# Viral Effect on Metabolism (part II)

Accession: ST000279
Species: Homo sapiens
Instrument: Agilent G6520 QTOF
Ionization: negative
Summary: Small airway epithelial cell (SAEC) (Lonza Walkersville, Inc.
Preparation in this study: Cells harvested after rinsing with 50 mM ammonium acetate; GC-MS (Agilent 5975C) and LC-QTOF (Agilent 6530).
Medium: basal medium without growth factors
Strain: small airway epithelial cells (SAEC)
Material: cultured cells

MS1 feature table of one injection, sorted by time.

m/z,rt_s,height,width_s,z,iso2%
176.984,13,1.1e3,8,-,-
210.923,14,1.2e3,15,-,-
263.101,14,1.1e3,7,-,-
327.016,15,1.7e3,25,-,-
271.020,17,1.5e3,26,-,-
255.028,18,1.9e3,8,-,-
196.993,20,1.2e3,17,-,-
248.053,23,1.8e3,9,-,-
220.064,25,1.2e3,10,-,-
287.103,30,1.1e3,14,-,-
233.000,33,1.9e3,8,-,-
325.184,35,1.5e3,37,1,-
235.000,37,1.1e3,43,-,-
230.993,38,2.6e3,12,-,-
265.027,39,1.2e3,40,-,-
263.101,41,1.5e3,45,-,-
269.246,43,1.5e3,76,-,-
257.239,43,1.1e3,36,-,-
311.167,47,1.4e3,26,-,-
196.995,51,1.3e3,23,-,-
271.021,52,1.9e3,17,-,-
327.013,52,1.8e3,19,-,-
265.026,53,1.4e3,7,-,-
448.265,53,1.2e3,21,-,-
250.034,54,1.2e3,17,-,-
397.135,55,1.2e3,98,-,-
233.001,56,1.8e3,12,-,-
263.041,59,2.8e3,25,1,-
248.052,60,1.8e3,43,-,-
444.974,63,1.4e3,12,-,-
176.983,65,1.3e3,50,-,-
265.025,66,1.2e3,8,-,-
327.015,67,2.1e3,45,-,-
307.011,67,2.0e3,25,-,-
174.957,67,1.4e3,36,-,-
347.010,68,1.4e3,46,-,-
344.987,70,1.5e3,44,-,-
289.073,71,1.2e3,24,-,-
210.922,71,1.1e3,29,-,-
289.117,71,1.1e3,35,-,-
276.048,72,1.5e3,23,-,-
265.030,73,1.4e3,6,-,-
183.007,74,1.4e3,76,-,-
235.000,75,1.1e3,29,-,-
291.101,76,1.6e3,38,-,-
444.971,78,1.7e3,43,-,-
116.998,78,1.4e3,27,-,-
372.109,78,1.1e3,46,-,-
339.198,78,1.1e3,17,-,-
176.983,79,1.2e3,7,-,-
352.854,79,1.1e3,7,-,-
248.055,80,1.8e3,14,-,-
165.022,81,1.2e3,18,-,-
230.990,82,3.6e3,52,-,-
265.025,83,1.4e3,11,-,-
258.920,84,1.1e3,29,-,-
174.956,86,1.3e3,7,-,-
287.096,86,1.1e3,8,-,-
244.985,87,1.1e3,74,-,-
307.015,89,1.7e3,8,-,-
263.041,90,2.6e3,17,-,-
208.934,90,1.4e3,31,-,-
186.974,90,1.1e3,13,-,-
269.043,91,1.5e3,78,-,-
448.264,91,1.3e3,28,-,-
129.092,92,1.2e3,19,-,-
265.030,92,1.2e3,15,-,-
307.012,93,1.6e3,10,-,-
194.938,94,1.5e3,16,-,-
174.956,94,1.2e3,16,-,-
194.986,95,1.3e3,43,-,-
432.259,95,1.3e3,11,-,-
383.119,95,1.1e3,43,-,-
574.489,96,2.9e3,8,1,33
325.183,96,1.4e3,34,-,-
386.819,96,1.1e3,17,-,-
230.993,97,2.7e3,9,-,-
265.147,97,1.7e3,15,-,-
572.478,98,3.7e3,8,1,-
536.503,98,3.3e3,7,1,-
242.176,98,3.1e3,5,-,-
596.522,98,2.6e3,6,1,-
598.538,98,1.4e3,7,-,-
538.517,98,1.4e3,8,-,-
343.168,98,1.2e3,6,-,-
390.813,98,1.2e3,8,-,-
60.994,99,3.3e3,6,-,-
316.906,99,3.2e3,6,-,-
373.295,99,3.0e3,5,-,-
205.159,99,3.0e3,6,-,-
282.928,99,2.6e3,4,-,-
280.930,99,2.5e3,6,-,-
320.900,99,2.4e3,6,-,-
494.868,99,2.0e3,7,-,-
399.311,99,2.0e3,4,-,-
396.347,99,1.2e3,7,-,-
375.310,100,1.8e3,5,-,-
494.968,100,1.6e3,102,-,-
313.078,100,1.6e3,9,-,-
341.305,100,1.5e3,5,-,-
